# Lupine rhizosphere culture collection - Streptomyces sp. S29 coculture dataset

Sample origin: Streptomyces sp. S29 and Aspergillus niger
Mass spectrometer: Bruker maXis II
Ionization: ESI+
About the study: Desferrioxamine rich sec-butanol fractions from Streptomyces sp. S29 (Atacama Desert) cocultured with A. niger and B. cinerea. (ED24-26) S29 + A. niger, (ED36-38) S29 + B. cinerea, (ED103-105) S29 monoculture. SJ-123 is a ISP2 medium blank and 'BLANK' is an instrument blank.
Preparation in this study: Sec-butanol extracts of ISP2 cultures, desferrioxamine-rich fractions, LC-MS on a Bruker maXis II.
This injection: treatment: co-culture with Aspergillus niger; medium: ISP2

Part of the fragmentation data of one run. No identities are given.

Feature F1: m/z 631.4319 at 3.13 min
- Faint [<10%]: 314.212 320.233 401.235 402.238 431.318 513.322 514.325
- Moderate [10-30%]: 313.208 319.230
- Intense [>30%]: 631.432

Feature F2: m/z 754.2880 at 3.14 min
- Faint [<10%]: 243.129 319.161 319.229 320.162 360.188 401.234 432.312 433.315 443.244 515.264 519.275 561.350 667.391 668.398 749.474 750.473 751.406 751.472 752.290 752.388 752.475
- Intense [>30%]: 754.288

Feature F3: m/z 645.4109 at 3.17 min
- Faint [<10%]: 283.125 286.180 402.237 403.286 443.244 486.294
- Moderate [10-30%]: 362.243
- Intense [>30%]: 285.177 361.240 401.235 485.291

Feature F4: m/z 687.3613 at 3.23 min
- Faint [<10%]: 684.343
- Intense [>30%]: 685.383 687.362

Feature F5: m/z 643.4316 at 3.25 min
- Faint [<10%]: 285.177 319.161 320.233 326.211 361.240 387.234 401.234 402.237 443.317 485.291 525.322 526.325
- Moderate [10-30%]: 319.230 325.208
- Intense [>30%]: 643.432

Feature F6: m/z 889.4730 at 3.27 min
- Faint [<10%]: 360.187 384.227 507.254 629.349 661.326
- Moderate [10-30%]: 628.346
- Intense [>30%]: 383.225 627.343 889.473

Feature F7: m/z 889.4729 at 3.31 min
- Faint [<10%]: 286.173 360.186 507.252 629.347 661.326
- Moderate [10-30%]: 384.227 628.345
- Intense [>30%]: 383.224 627.343 889.473

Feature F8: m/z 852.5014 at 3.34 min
- Intense [>30%]: 852.501

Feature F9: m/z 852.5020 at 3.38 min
- Intense [>30%]: 852.502

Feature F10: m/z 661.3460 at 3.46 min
- Faint [<10%]: 243.132 283.125 284.193 285.177 299.192 319.161 320.165 326.203 345.246 347.226 360.187 361.240 383.221 385.172 385.238 386.175 401.235 402.236 417.267 417.302 418.306 437.307 439.283 443.246 444.246 499.305 500.310 519.274 559.266 560.269 601.329 657.277 657.312
- Moderate [10-30%]: 659.337
- Intense [>30%]: 658.334 661.346

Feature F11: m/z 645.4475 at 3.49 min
- Faint [<10%]: 320.233 327.224 328.227 401.235 402.237 445.333 527.337 528.340
- Moderate [10-30%]: 319.230
- Intense [>30%]: 645.448

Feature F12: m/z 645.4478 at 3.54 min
- Faint [<10%]: 299.192 320.233 327.224 328.227 347.225 387.219 401.235 402.237 445.333 499.306 527.337 528.341 642.336 643.429
- Moderate [10-30%]: 319.230
- Intense [>30%]: 645.448

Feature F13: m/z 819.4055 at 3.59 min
- Faint [<10%]: 243.131 283.126 305.146 361.241 385.240 437.272 444.248 500.273 503.258 503.277 506.262 513.321 515.265 521.278 561.352 580.227 581.223 583.250 815.372 815.495 816.371 816.400 816.471 817.431
- Moderate [10-30%]: 320.164 401.233 443.245 499.270 502.252 505.257 520.278 579.226 819.404
- Intense [>30%]: 319.161 501.249 519.275

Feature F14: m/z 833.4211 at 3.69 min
- Faint [<10%]: 320.165 401.234 437.270 517.270 597.269
- Moderate [10-30%]: 516.268 520.278 833.419
- Intense [>30%]: 319.161 515.266 519.276

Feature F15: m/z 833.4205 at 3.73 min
- Faint [<10%]: 283.126 313.209 437.269 443.243 499.269 500.273 513.321 517.270 521.279 593.240 597.268
- Moderate [10-30%]: 320.164 401.234 516.268 520.278 833.418
- Intense [>30%]: 319.161 515.265 519.275

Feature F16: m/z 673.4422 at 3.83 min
- Faint [<10%]: 283.125 402.238 431.317 443.244 671.461 673.439
- Moderate [10-30%]: 314.212 362.243 514.326
- Intense [>30%]: 313.208 361.240 401.235 513.322

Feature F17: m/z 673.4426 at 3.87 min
- Faint [<10%]: 283.126 325.207 402.237 431.317 443.245 671.461 673.442
- Moderate [10-30%]: 314.211 362.243 514.325
- Intense [>30%]: 313.208 361.240 401.234 513.322

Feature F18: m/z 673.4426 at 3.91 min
- Faint [<10%]: 283.126 311.228 319.161 320.163 325.208 326.210 330.256 345.245 347.225 348.231 363.249 383.223 383.244 402.238 431.316 443.245 444.142 444.250 489.016 525.323 526.326 670.326 671.460 673.441
- Moderate [10-30%]: 314.212 362.242 514.324
- Intense [>30%]: 313.208 361.240 401.234 513.322

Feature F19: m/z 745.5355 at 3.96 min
- Faint [<10%]: 303.232 305.215 311.227 319.159 319.230 320.232 345.246 347.225 348.225 361.241 381.270 401.235 409.301 410.304 441.293 443.245 456.286 519.279 581.382 609.416 610.415 667.335 725.508 727.485 727.522 728.527 729.527 741.368 741.404 742.373 742.410 742.452 743.381 743.517
- Moderate [10-30%]: 743.423
- Intense [>30%]: 745.535

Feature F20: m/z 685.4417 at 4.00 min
- Faint [<10%]: 185.130 283.127 311.227 313.207 319.167 319.228 327.218 365.237 375.255 411.188 413.209 443.321 444.251 483.674 513.321 527.328 565.350 572.334 681.295 681.360 682.333 683.306
- Moderate [10-30%]: 326.210 362.244 383.223 402.233 443.245 526.324 683.414 683.463
- Intense [>30%]: 325.208 361.240 401.235 525.322 681.407 682.410

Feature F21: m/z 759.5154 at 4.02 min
- Faint [<10%]: 243.130 319.162 319.230 320.231 362.242 381.270 382.275 383.271 397.264 401.235 402.238 413.258 423.281 441.291 443.243 499.378 515.255 581.384 582.386 597.381 599.395 636.325 637.328 641.406 642.408 741.506 742.509 755.343 755.385 756.282 756.348 756.392 757.395 757.448
- Moderate [10-30%]: 361.240
- Intense [>30%]: 759.515

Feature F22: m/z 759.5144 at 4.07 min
- Faint [<10%]: 281.050 319.161 319.232 362.244 383.327 397.263 399.279 401.336 402.237 441.293 443.244 444.245 515.255 516.265 582.385 597.379 599.393 625.276 641.402 668.291 741.496 741.526 742.510 755.345 755.382 756.294 756.381 757.346 757.380 757.435 757.534
- Moderate [10-30%]: 381.269 401.234 581.385
- Intense [>30%]: 361.240 759.513

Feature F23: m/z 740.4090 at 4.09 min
- Faint [<10%]: 584.339 609.314 654.324
- Moderate [10-30%]: 583.336 653.323
- Intense [>30%]: 652.321 740.409

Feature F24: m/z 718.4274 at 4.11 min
- Faint [<10%]: 243.131 276.189 283.124 319.230 358.193 361.240 388.215 389.219 445.249 478.308 558.306 561.355
- Moderate [10-30%]: 401.235 444.248 477.305
- Intense [>30%]: 443.245 476.303

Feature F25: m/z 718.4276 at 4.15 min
- Faint [<10%]: 244.134 267.200 277.190 283.125 319.160 319.229 320.229 327.988 358.193 361.240 402.239 474.046 476.038 478.306 558.306 561.352 630.337 714.379 715.355 715.489 718.424
- Moderate [10-30%]: 243.130 276.188 388.216 401.233 444.248 477.305
- Intense [>30%]: 443.245 476.302

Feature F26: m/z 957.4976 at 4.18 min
- Faint [<10%]: 261.181 305.083 309.114 397.304 420.329 439.343 457.353 595.356 596.359 614.370 631.377 649.387 811.436
- Moderate [10-30%]: 419.326 438.339 456.350 613.366
- Intense [>30%]: 437.336 455.347

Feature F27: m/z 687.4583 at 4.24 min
- Faint [<10%]: 283.125 363.245 402.238 443.245 445.333 687.454
- Moderate [10-30%]: 328.227 362.243 528.340
- Intense [>30%]: 327.224 361.241 401.234 527.337

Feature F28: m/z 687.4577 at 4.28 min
- Faint [<10%]: 283.125 329.230 344.275 363.243 402.238 443.243 445.332 668.376 687.458
- Moderate [10-30%]: 328.228 362.243 528.341
- Intense [>30%]: 327.224 361.240 401.234 527.338

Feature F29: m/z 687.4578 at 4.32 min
- Faint [<10%]: 243.130 272.163 283.123 319.162 319.230 325.243 326.263 329.231 341.240 345.279 354.221 355.221 419.147 443.244 443.270 445.336 446.332 457.205 506.328 575.175 670.408 684.342 685.385 685.479 687.448
- Moderate [10-30%]: 328.227 362.245 402.236 528.340 668.379 669.376
- Intense [>30%]: 327.224 344.276 361.241 401.234 527.337

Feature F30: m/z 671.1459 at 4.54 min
- Faint [<10%]: 258.039 259.045 260.035 292.088 316.027 328.069 363.046 364.052 375.994 394.022 394.045 395.016 421.048 438.076 440.072 470.047 473.042 490.071 507.095 525.060 526.056 544.084 545.079 619.148 620.130 654.131 655.129
- Moderate [10-30%]: 361.047 362.054 393.018 524.057 542.087 653.134 671.146
- Intense [>30%]: 541.084 543.082

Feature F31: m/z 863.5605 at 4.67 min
- Faint [<10%]: 319.224 367.290 383.286 384.289 401.234 409.239 427.250 443.242 463.269 481.281 501.392 533.267 583.335 583.399 584.400 652.320 674.260 701.508 702.508 779.517 780.520 791.515 809.528 810.531 811.532 827.535 828.543 846.552 847.553 848.552 860.362 860.434 861.448 861.525
- Moderate [10-30%]: 845.549
- Intense [>30%]: 863.561

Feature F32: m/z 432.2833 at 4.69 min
- Faint [<10%]: 263.155 270.241 274.126 280.135 281.217 283.122 289.239 291.131 301.279 310.143 342.141 379.242 384.288 395.281 401.236 410.242 416.233 416.297 428.321 429.250
- Moderate [10-30%]: 279.130 281.166 285.258 309.140 337.217 398.244 429.314 430.326
- Intense [>30%]: 271.234 284.254 319.229 383.285 397.240 409.241 427.250 428.252

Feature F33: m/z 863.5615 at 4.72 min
- Faint [<10%]: 281.216 320.164 367.292 383.284 384.288 401.233 427.250 443.244 445.259 463.270 481.279 583.336 583.401 584.399 600.189 612.263 624.333 652.320 653.323 675.252 701.506 727.854 779.518 780.520 791.520 810.533 827.539 828.542 846.554 847.557 860.419 860.467 860.529
- Moderate [10-30%]: 809.529 845.548
- Intense [>30%]: 863.561

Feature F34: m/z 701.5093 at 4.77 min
- Faint [<10%]: 283.125 320.234 341.240 358.290 361.241 383.285 384.290 401.234 402.238 443.237 447.219 448.211 449.216 451.192 499.172 501.396 516.202 517.195 520.176 583.398 584.400 682.395 698.348 699.429
- Moderate [10-30%]: 319.230
- Intense [>30%]: 701.509

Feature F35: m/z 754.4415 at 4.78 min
- Faint [<10%]: 245.127 288.210 316.207 346.172 361.240 401.233 442.249 484.331 501.260 505.227 513.329 515.253 568.194 569.264 571.246 572.248 574.214 636.323 637.323 638.301 749.381 750.389 751.390 751.484
- Moderate [10-30%]: 244.126 287.207 413.258 441.249 483.327 512.325 570.242 752.440
- Intense [>30%]: 315.203 412.254 440.244 511.322

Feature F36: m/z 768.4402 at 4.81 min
- Faint [<10%]: 584.338 609.314 654.326
- Moderate [10-30%]: 583.335 653.322
- Intense [>30%]: 652.320 768.440

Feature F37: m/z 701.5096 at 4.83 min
- Faint [<10%]: 320.233 321.231 328.095 347.186 347.229 348.228 355.255 361.239 372.104 384.289 402.238 443.226 446.250 447.214 448.209 451.194 456.716 473.193 499.172 501.394 514.218 515.212 516.202 517.195 518.203 519.200 520.178 555.374 569.787 583.398 584.404 698.426
- Moderate [10-30%]: 319.229 383.285 401.233
- Intense [>30%]: 701.509

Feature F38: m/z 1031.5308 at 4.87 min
- Faint [<10%]: 319.158 365.274 367.048 397.161 423.356 424.362 443.245 556.830 562.318 628.713 629.175 650.092 689.309 709.200 769.458 770.390 806.285 856.378 928.409 995.420 995.512 996.495 998.490 1008.590 1015.504 1016.512 1023.025 1025.604 1026.611 1027.619 1029.446 1029.490
- Moderate [10-30%]: 997.475 1013.516
- Intense [>30%]: 1014.504 1031.528

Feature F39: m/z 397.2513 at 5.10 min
- Faint [<10%]: 251.194 266.205 267.208 269.218 280.192 283.138 292.184 295.234 310.193 311.214 333.193 335.191 379.240 380.244 381.247 394.343 395.245 395.345
- Moderate [10-30%]: 279.190
- Intense [>30%]: 397.251

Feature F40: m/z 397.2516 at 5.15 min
- Faint [<10%]: 257.052 257.107 266.207 279.189 280.193 291.218 295.230 298.203 303.100 348.245 380.245 380.302 391.246 395.246 395.295 395.345
- Moderate [10-30%]: 297.200 379.241 394.341
- Intense [>30%]: 397.251
